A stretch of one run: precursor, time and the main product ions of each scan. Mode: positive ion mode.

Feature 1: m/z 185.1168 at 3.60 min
vs (> 60 %): m/z 81.068,121.098,139.111,185.114
s (25–60 %): m/z 83.047,84.953,93.065,97.099,100.967,105.065,107.082,109.068,111.117,116.980,117.984,119.083,122.102,127.098,143.957,145.099,153.059,157.123,161.968,162.064,163.073,163.112,164.064,167.105

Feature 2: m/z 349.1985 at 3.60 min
vs (> 60 %): m/z 349.197
s (25–60 %): m/z 347.185
m (5–25 %): m/z 86.093,115.036,121.102,158.927,159.118,165.095,181.127,183.098,193.029,196.088,226.098,243.067,243.101,245.107,247.089,250.130,259.082,283.158,302.174,309.091,322.116,328.202,331.172,332.158,333.203,347.149

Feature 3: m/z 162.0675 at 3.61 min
vs (> 60 %): m/z 139.003,153.019
s (25–60 %): m/z 82.024,103.055,115.026,121.040,130.045,133.988,137.058,142.049,148.058,149.062,150.973,151.064,154.075,160.071
m (5–25 %): m/z 99.995,117.981,124.987,127.040,129.085,131.046,139.045,140.028,143.996

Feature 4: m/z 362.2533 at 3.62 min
vs (> 60 %): m/z 215.126,326.231,344.237
s (25–60 %): m/z 86.094,147.066,161.100,173.099,189.117,201.145,211.079,213.117,230.138,233.182,251.151,251.205,260.148,287.151,299.100,302.102,309.220,310.145,315.171,317.083,327.235,329.151,360.170,360.266,362.248

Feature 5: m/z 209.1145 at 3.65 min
vs (> 60 %): m/z 209.114
s (25–60 %): m/z 95.047,141.130,149.060,193.159
m (5–25 %): m/z 84.961,109.095,110.075,121.102,123.082,123.112,125.058,127.074,133.101,135.115,147.127,167.016,168.106,169.020,170.995,173.065,173.131,175.146,186.066,187.100,191.140,192.142,199.129

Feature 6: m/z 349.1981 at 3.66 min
vs (> 60 %): m/z 349.193
s (25–60 %): m/z 132.071,151.110,156.105,170.023,185.029,211.105,263.105,271.142,272.126,277.126,313.186,329.165,331.140,332.674,333.220
m (5–25 %): m/z 109.104,120.075,182.071,209.077,225.007,227.035,251.107,259.085,270.098,333.164,335.092,347.192

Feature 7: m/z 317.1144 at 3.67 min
vs (> 60 %): m/z 107.050,317.115
s (25–60 %): m/z 182.998,185.033,251.091
m (5–25 %): m/z 120.082,127.076,129.062,132.103,155.020,167.026,194.045,198.041,213.079,219.016,221.077,223.097,230.083,231.016,249.025,249.136,256.108,260.095,280.209,291.039,299.203,309.049,315.176

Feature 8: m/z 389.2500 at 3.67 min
vs (> 60 %): m/z 389.249
m (5–25 %): m/z 86.094,124.116,125.060,127.074,155.102,197.081,213.109,217.115,219.111,231.123,245.104,317.120,373.190,387.197,387.231,387.297,387.687,387.719
w (≤ 5 %): m/z 121.043,124.079,161.100,163.112,169.084,171.086,246.061,322.991,358.210

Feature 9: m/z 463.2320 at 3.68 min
vs (> 60 %): m/z 349.177
s (25–60 %): m/z 108.052,129.087,131.052,159.110,173.062,211.083,214.123,233.106,245.132,269.111,272.862,281.148,283.164,305.185,307.175,317.078,318.149,345.196,359.172,373.188,381.424,391.183,409.201,410.200,428.234,461.253,461.324

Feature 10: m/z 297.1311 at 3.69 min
vs (> 60 %): m/z 297.133
m (5–25 %): m/z 105.067,147.078,153.054,167.070,175.063,181.092,187.071,194.092,199.072,205.096,205.127,209.063,211.068,231.950,232.089,235.103,250.033,251.085,251.165,270.179,273.069,275.089,277.156,279.161,280.162,280.216,295.150

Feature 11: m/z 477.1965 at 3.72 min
vs (> 60 %): m/z 331.136
s (25–60 %): m/z 144.077,185.081,203.090,313.124,332.150,475.255
m (5–25 %): m/z 101.059,111.041,145.094,200.139,208.128,229.088,229.161,252.133,266.187,268.158,314.125,345.154,356.251,441.256,442.214,456.536,457.195,457.244,459.192,475.180,475.499

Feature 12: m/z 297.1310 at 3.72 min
vs (> 60 %): m/z 297.133
s (25–60 %): m/z 107.049,121.104,123.080,125.092,159.073,214.056,250.193,257.245,272.129,275.251,281.143
m (5–25 %): m/z 123.114,139.092,142.942,167.068,210.152,235.152,245.057,247.148,253.161,258.243,275.125,279.008,279.144,286.046,286.160,294.075

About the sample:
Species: Homo sapiens
Instrument: maXis
Sample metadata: extract: ethanol-water (1:1); time: 4 months after first collection (Time2); method: maXis Impact, ESI positive; material: hand skin swab
Project: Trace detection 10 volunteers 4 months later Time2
